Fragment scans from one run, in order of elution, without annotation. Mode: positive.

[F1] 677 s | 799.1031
#MZ	Intensity
217.0177	6211
411.0462	10000
605.0740	3279
799.1012	1914

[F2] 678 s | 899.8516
#MZ	Intensity
599.5031	3288
600.5040	6300
601.5134	5264
602.5192	10000
603.5293	512
604.5409	777
617.5876	677
619.5939	487
864.7502	476
882.7580	3912

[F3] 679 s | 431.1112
#MZ	Intensity
116.9675	1797
195.0361	7534
237.0834	10000
431.1111	912

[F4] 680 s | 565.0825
#MZ	Intensity
195.0355	2231
310.9973	546
329.0063	1240
371.0537	10000
565.0800	887

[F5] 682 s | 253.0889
#MZ	Intensity
59.0635	4402
116.9688	8037
134.9794	671
195.0371	10000
253.0914	902

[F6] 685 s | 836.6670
#MZ	Intensity
535.5449	2308
536.5455	8324
537.5485	9643
561.5575	2297
562.5612	9801
563.5032	2936
563.5656	10000
565.5780	1277
577.5222	1435
836.6622	9107

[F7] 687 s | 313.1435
#MZ	Intensity
65.0422	769
91.0558	10000
149.0236	9511
205.0861	2721
226.9874	756
269.0378	1399
284.0839	845
295.0879	1206
296.1917	950
296.2265	1382

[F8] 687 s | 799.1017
#MZ	Intensity
217.0185	5728
411.0467	10000
587.0617	445
605.0731	2959
799.1014	1514

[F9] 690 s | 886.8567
#MZ	Intensity
184.0723	255
561.5611	284
587.5743	4414
589.5894	6006
869.8264	870
886.8549	10000

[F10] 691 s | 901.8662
#MZ	Intensity
601.5179	5315
602.5203	10000
603.5312	2749
604.5346	5095
619.6039	714
884.7724	2093

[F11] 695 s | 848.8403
#MZ	Intensity
533.5272	575
549.4846	559
549.5598	5479
551.5023	922
575.5007	717
575.5734	6338
577.5137	934
577.5900	2462
603.5340	570
848.8325	10000

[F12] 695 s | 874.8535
#MZ	Intensity
575.5010	7543
575.5721	10000
577.5171	6605
577.5903	1606
601.5167	7786
603.5306	3673
603.6049	2120
689.6423	8220
857.7539	1144
857.8265	729

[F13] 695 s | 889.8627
#MZ	Intensity
59.0624	1647
575.5001	584
589.5179	532
590.5248	1133
592.5312	482
601.5222	338
603.5378	341
604.5392	659
704.6560	800
889.8568	10000

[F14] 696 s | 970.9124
#MZ	Intensity
601.5190	1453
671.6303	5679
673.6470	7583
953.8844	2046
970.9045	10000

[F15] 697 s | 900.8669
#MZ	Intensity
601.5184	10000
603.5327	5141
603.6066	487
883.7717	1378

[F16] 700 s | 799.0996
#MZ	Intensity
217.0180	5884
411.0461	10000
587.0603	413
605.0709	3218
799.0959	1592

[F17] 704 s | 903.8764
#MZ	Intensity
602.5192	793
603.5325	5208
604.5368	10000
605.5472	408
606.5517	624
886.7901	615

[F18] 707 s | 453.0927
#MZ	Intensity
217.0181	3335
259.0650	10000
453.0903	2581

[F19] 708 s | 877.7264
#MZ	Intensity
575.5051	427
576.5074	642
577.5180	5088
577.5898	456
578.5223	10000
578.5937	616
603.5323	2505
604.5380	6218
604.6076	660
877.7245	2219

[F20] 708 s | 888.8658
#MZ	Intensity
533.5257	432
589.5148	659
589.5908	7183
591.5325	469
591.6077	1276
601.5188	439
603.5374	639
617.6223	1495
703.6569	944
888.8747	10000

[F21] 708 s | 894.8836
#MZ	Intensity
551.4980	588
579.5331	957
593.5850	2465
607.5619	441
621.6160	10000
711.6248	1274
835.6193	1684
877.8517	1017

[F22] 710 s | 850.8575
#MZ	Intensity
549.5557	782
551.5018	3616
563.5730	549
576.5003	448
577.5170	10000
577.5900	2298
591.6102	621

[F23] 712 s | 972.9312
#MZ	Intensity
603.5323	1140
645.6154	415
673.6461	10000
675.6605	1508
955.9006	1168
972.9225	7744

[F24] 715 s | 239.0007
#MZ	Intensity
80.9491	482
105.0349	1715
116.9686	5605
117.9721	1447
163.0749	2490
180.9773	792
195.0364	526
196.0419	1583
197.0417	4036
239.0005	10000

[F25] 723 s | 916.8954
#MZ	Intensity
59.0631	958
561.5596	847
573.5612	735
575.5764	724
589.5910	1056
603.5328	548
617.5490	909
617.6223	4743
645.6526	1732
916.9005	10000

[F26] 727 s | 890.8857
#MZ	Intensity
547.5424	1492
561.5595	1117
589.5903	697
591.5319	1181
591.6057	3096
603.5321	660
605.6203	735
617.6226	967
619.6371	3203
890.8857	10000

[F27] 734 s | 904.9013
#MZ	Intensity
561.5591	1631
575.5750	929
589.5904	525
603.5315	4908
604.5353	3826
605.5456	10000
605.6191	1336
633.6528	599
887.8014	454

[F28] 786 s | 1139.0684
#MZ	Intensity
601.5173	1346
839.7819	1763
841.7986	1503
1122.0372	423
1139.0635	10000

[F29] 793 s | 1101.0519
#MZ	Intensity
549.4872	130
577.5162	1702
603.5326	216
605.5483	122
799.7504	176
801.7658	2267
827.7803	2073
906.7568	149
1084.0166	136
1101.0474	10000

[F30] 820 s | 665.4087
#MZ	Intensity
89.0603	1711
133.0861	3105
177.1120	2195
217.0176	4737
411.0446	6516
587.0486	1864
605.0646	3109
630.5389	5932
648.5394	1539
656.9053	10000

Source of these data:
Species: Mus musculus
Genotype: wild type
Treatment: high-fat diet (54% kcal lard)
Method: QTOF positive mode
Strain: BKS (C57BLKS/J)
Material: sciatic nerve
Time: 36 weeks of age
Study: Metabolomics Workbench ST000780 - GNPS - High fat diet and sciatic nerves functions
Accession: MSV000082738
